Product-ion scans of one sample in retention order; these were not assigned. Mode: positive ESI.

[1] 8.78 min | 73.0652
73.0652 : 100, 56.0501 : 29, 57.0342 : 14, 63.8665 : 13
60.2632 : 12

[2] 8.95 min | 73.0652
73.0652 : 100, 56.0501 : 20, 69.4020 : 10, 57.6089 : 10
53.4179 : 10, 53.1745 : 9, 51.0899 : 9, 61.7680 : 9
50.6383 : 8, 51.7440 : 8

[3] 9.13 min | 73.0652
73.0652 : 100, 55.0545 : 14, 57.0705 : 13, 51.4939 : 13

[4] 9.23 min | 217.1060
217.1052 : 100, 155.0698 : 90, 173.0807 : 80, 69.0704 : 51
111.0441 : 49, 111.1169 : 38, 83.0495 : 19, 101.0601 : 8
95.0858 : 7, 55.0549 : 7, 109.1014 : 6, 89.0600 : 6
175.1113 : 5, 67.0549 : 5, 107.0855 : 4, 83.0863 : 4
129.0548 : 4, 213.0414 : 4, 135.0808 : 4

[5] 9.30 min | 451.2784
338.2298 : 100, 337.2465 : 55, 339.2336 : 14, 320.2201 : 9

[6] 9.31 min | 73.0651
73.0653 : 100, 56.0502 : 22, 54.1434 : 12, 61.3800 : 11
51.8203 : 9

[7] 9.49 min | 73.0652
73.0652 : 100, 56.0502 : 29, 53.4194 : 22, 53.7240 : 14

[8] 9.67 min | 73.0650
73.0653 : 100, 56.0502 : 29, 63.5343 : 17

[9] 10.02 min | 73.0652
73.0651 : 100, 64.0446 : 25, 50.6387 : 20, 55.7499 : 19
55.0547 : 17, 62.6878 : 16

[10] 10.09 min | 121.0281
121.0282 : 100, 93.0702 : 35, 59.0497 : 30, 105.0700 : 17
69.0977 : 11

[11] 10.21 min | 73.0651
73.0652 : 100, 56.0500 : 20, 61.8242 : 14, 50.6380 : 13

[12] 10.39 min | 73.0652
73.0653 : 100, 56.0502 : 26, 60.2634 : 16

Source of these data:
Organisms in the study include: Bacteria, Fungi
Acquired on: Q Exactive Plus
Material: building material coupon swab
Setting: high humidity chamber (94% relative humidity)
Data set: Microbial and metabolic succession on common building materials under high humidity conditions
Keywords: metabolomics, built environment
Accession: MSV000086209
